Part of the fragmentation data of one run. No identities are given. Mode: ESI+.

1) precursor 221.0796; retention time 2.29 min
**ABUNDANT [over 20%]** 105.0317	205.1109	215.0293

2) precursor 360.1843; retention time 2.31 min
**ABUNDANT [over 20%]** 163.0760
**LESS ABUNDANT [5 to 20%]** 105.0351	164.0780	341.1774
**LOW ABUNDANCE [up to 5%]** 123.0415	163.0221	165.0712	183.0091	199.0588	207.1312	255.1010	258.0471	308.0814	336.9601	339.2364	341.1104	343.0377	358.2238

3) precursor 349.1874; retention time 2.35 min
**ABUNDANT [over 20%]** 96.0430	105.0367	113.0612	149.0658	167.0638	181.0643	183.0999	185.0749	239.0775	239.0947	260.1271	271.0494	283.0590	285.1455	290.0211	311.1300	315.1212	333.1172

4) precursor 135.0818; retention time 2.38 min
**ABUNDANT [over 20%]** 135.0818
**LESS ABUNDANT [5 to 20%]** 107.0488

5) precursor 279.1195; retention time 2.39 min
**ABUNDANT [over 20%]** 279.1213
**LESS ABUNDANT [5 to 20%]** 204.0498
**LOW ABUNDANCE [up to 5%]** 109.0908	124.0743	137.0640	149.0199	179.0869	186.0352	201.1637	205.0414	205.1008	221.1113	223.0893	226.0342	237.0862	256.1066	261.0649	277.1672

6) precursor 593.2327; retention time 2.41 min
**ABUNDANT [over 20%]** 279.1222	337.1032
**LESS ABUNDANT [5 to 20%]** 338.0829	338.1190	339.1124
**LOW ABUNDANCE [up to 5%]** 123.0470	219.0330	250.0939	251.0916	280.1648	281.0821	281.1076	281.1319	283.1555	365.1332	409.1879	423.0807	441.0927

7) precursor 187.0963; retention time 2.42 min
**ABUNDANT [over 20%]** 123.0755	187.0999
**LESS ABUNDANT [5 to 20%]** 97.9635	105.0352	105.0764	125.0721	141.0921	142.0922	146.9617	147.0373	147.1175	151.0836	165.0899	167.0945	168.1092	169.0873	171.1062	181.9166

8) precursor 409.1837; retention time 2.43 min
**ABUNDANT [over 20%]** 407.1663	407.1944	409.1786
**LESS ABUNDANT [5 to 20%]** 119.0845	137.1018	141.0482	187.0528	196.0573	219.0491	221.0861	233.0657	268.0851	296.0908	300.0913	325.1244	362.1409	367.1063	390.1220

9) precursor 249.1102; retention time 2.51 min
**ABUNDANT [over 20%]** 109.0655	222.0965	249.1136
**LESS ABUNDANT [5 to 20%]** 123.0590	150.0513	169.0757	187.0623	205.0831	215.0297	217.0353	218.1211	223.0381	234.0829

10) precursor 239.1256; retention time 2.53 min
**ABUNDANT [over 20%]** 81.0683	84.0242	85.0490	111.1201	113.1378	117.0919	151.0420	163.0766	181.1169	205.0802	222.1460	236.1349	239.1239
**LESS ABUNDANT [5 to 20%]** 105.0289	123.0796	153.1999	177.0491

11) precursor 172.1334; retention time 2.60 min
**ABUNDANT [over 20%]** 109.0993	150.0150	172.1295
**LESS ABUNDANT [5 to 20%]** 93.0586	111.0844	115.0819	137.0909	153.0819	154.1288

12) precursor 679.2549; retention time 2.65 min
**ABUNDANT [over 20%]** 337.1031	365.1364	366.1416
**LESS ABUNDANT [5 to 20%]** 338.1061	339.1056	367.1555
**LOW ABUNDANCE [up to 5%]** 181.0372	199.0594	249.0566	278.0764	303.0829	309.0654	317.2756	331.9304	335.2046	365.0573	368.1729	439.0767

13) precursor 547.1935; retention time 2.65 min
**ABUNDANT [over 20%]** 233.0781	337.1057
**LESS ABUNDANT [5 to 20%]** 309.1343	338.1036	371.1266
**LOW ABUNDANCE [up to 5%]** 133.9762	234.0775	261.0913	277.1121	287.0855	291.1036	310.1315	339.1043	365.1387	372.0452	384.1387	393.1105	544.3331

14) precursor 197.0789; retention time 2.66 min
**ABUNDANT [over 20%]** 197.0781
**LOW ABUNDANCE [up to 5%]** 83.0113	93.0753	95.0779	105.0364	137.0367	151.0814	151.1074	160.9975	163.0371	174.1073	179.0863	179.1089	180.0983	181.0959	182.0548	183.0677

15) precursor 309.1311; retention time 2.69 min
**ABUNDANT [over 20%]** 234.0861	309.1290
**LESS ABUNDANT [5 to 20%]** 83.0907	85.1048	97.0685	129.0401	149.0858	194.0582	211.0819	235.0853	250.0165	264.1037	267.0403	283.0262	293.1079	293.1902	297.7463	307.1555

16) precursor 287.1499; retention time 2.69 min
**ABUNDANT [over 20%]** 167.0691	195.0943	213.1125
**LESS ABUNDANT [5 to 20%]** 97.0899	105.0373	153.0701	163.0771	164.0840	167.0422	167.1020	188.0407	191.9421	212.0952	222.1636	235.1434	243.1328	255.0531	265.0391

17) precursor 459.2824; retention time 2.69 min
**ABUNDANT [over 20%]** 133.0830	177.1141	178.1203	233.0562	233.0801	251.0984	283.1802	457.1596	459.2875
**LESS ABUNDANT [5 to 20%]** 116.0276	135.0971	174.0607	186.9659	223.0590	249.0777	259.0932	327.1971	457.1207

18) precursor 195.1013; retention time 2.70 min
**ABUNDANT [over 20%]** 95.0892	195.0984
**LESS ABUNDANT [5 to 20%]** 162.0608	193.0807

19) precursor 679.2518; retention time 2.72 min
**ABUNDANT [over 20%]** 337.1046	365.1364	366.1362
**LESS ABUNDANT [5 to 20%]** 338.1071	367.1359
**LOW ABUNDANCE [up to 5%]** 249.1141	267.1227	317.1026	325.0141	333.1455	338.0399	339.1134	339.1762	365.0327

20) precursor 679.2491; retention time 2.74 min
**ABUNDANT [over 20%]** 337.1060	365.1367	366.1346
**LESS ABUNDANT [5 to 20%]** 338.1005
**LOW ABUNDANCE [up to 5%]** 163.0528	233.0567	305.1537	347.1654	363.1443	366.0820	367.1463	425.0705

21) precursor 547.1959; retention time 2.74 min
**ABUNDANT [over 20%]** 337.1031
**LESS ABUNDANT [5 to 20%]** 233.0775	261.1068	338.0543	338.1080	339.1085
**LOW ABUNDANCE [up to 5%]** 100.0407	181.0485	218.0898	246.1388	251.1322	265.1405	335.1501	365.1449	394.0552	461.1557	517.0153	545.2136

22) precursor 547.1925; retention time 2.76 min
**ABUNDANT [over 20%]** 233.0767	337.1024	338.1100
**LESS ABUNDANT [5 to 20%]** 249.1091	337.0360	338.0815	545.1772
**LOW ABUNDANCE [up to 5%]** 176.0744	179.0780	205.0870	235.0896	280.8621	309.1432	325.0668	335.0991	337.9831	365.0297	423.1028

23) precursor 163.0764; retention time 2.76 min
**ABUNDANT [over 20%]** 105.0342	163.0803
**LESS ABUNDANT [5 to 20%]** 105.0122	123.0825	127.0803

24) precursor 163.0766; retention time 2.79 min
**ABUNDANT [over 20%]** 105.0344	163.0731
**LESS ABUNDANT [5 to 20%]** 127.1097	130.9627	147.0458

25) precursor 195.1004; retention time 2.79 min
**ABUNDANT [over 20%]** 177.0965	195.0992
**LESS ABUNDANT [5 to 20%]** 97.0293	99.0841	109.0994	123.0398	152.0717	177.0550	177.1299

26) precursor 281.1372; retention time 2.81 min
**ABUNDANT [over 20%]** 165.0821	281.1364
**LESS ABUNDANT [5 to 20%]** 121.1010	122.0829	123.0413	151.0753	161.1003	166.1379	177.1674	179.0593	183.1006	212.1764	241.0714	241.2295	245.2255	246.1423	251.1322	263.1442

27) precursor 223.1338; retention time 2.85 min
**ABUNDANT [over 20%]** 165.0957	205.1251	223.1305
**LESS ABUNDANT [5 to 20%]** 105.0376	111.0793	125.0992	145.1100	175.9868	177.1013	177.1260	178.0949	182.1135	183.0314	187.1115	205.0485	207.0753	207.0930	207.1315

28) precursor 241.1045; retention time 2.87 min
**ABUNDANT [over 20%]** 143.1091	241.1073
**LESS ABUNDANT [5 to 20%]** 104.9963	123.0845	125.0877	160.0959	163.0795	165.0921	167.0599	175.1160	183.1074	197.0059	198.0146	201.1794	203.0634	207.1413	223.1272	225.1094

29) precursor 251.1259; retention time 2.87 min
**ABUNDANT [over 20%]** 98.0571	99.0790	105.0376	132.0819	144.9840	148.9939	149.0593	162.0580	164.9573	165.1258	171.0858	182.0656	185.0454	190.0869	217.0792	219.0501	220.0273	249.1150

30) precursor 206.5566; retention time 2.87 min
**ABUNDANT [over 20%]** 105.0194	105.0367	121.0960	123.0825	143.9977	149.0948	160.9958	166.1307	189.1082	195.0071	203.0251
**LESS ABUNDANT [5 to 20%]** 85.1173	149.0658

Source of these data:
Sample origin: Homo sapiens
Acquired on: maXis
Material: skin swab
Extract: 80% methanol
Treatment: decomposition of donor body outdoors
Clinical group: deceased
Method: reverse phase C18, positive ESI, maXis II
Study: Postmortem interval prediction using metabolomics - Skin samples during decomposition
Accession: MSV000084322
